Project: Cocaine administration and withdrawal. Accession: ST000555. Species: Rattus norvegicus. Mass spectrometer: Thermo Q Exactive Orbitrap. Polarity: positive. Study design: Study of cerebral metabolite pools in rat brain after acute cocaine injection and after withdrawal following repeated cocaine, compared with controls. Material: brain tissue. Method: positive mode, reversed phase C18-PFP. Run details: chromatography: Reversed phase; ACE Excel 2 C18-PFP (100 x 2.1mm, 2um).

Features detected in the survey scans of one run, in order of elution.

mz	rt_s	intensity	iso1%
367.3	304	2.9e4	-
347.6	304	2.7e4	-
389.2	305	8.3e4	-
391.2	305	7.6e4	-
511.0	305	2.9e4	-
406.0	305	2.7e4	-
339.2	305	7.7e4	-
251.2	305	6.0e4	-
299.2	305	6.0e4	-
525.3	305	5.2e4	43
333.1	305	3.8e4	-
144.4	305	3.4e4	-
388.4	305	3.2e4	-
373.2	305	3.1e4	-
196.8	306	1.3e5	-
519.8	306	1.1e5	23
454.0	306	5.4e4	-
267.2	306	5.2e4	-
329.4	306	5.0e4	-
262.1	306	8.6e4	-
545.4	306	6.5e4	32
519.3	306	5.0e4	-
539.3	306	4.4e4	-
523.2	306	3.9e4	-
426.4	306	3.4e4	-
324.2	306	3.1e4	-
347.2	307	9.6e4	25
570.1	307	9.6e4	27
341.1	307	4.2e4	-
249.2	307	3.3e4	-
575.5	307	2.8e4	-
296.2	307	4.1e4	-
517.2	307	3.0e4	-
417.3	307	2.9e4	-
538.1	307	2.8e4	-
412.2	307	2.8e4	-
229.2	308	9.5e4	-
245.2	308	5.6e4	-
228.3	308	4.7e4	-
512.1	308	2.7e4	-
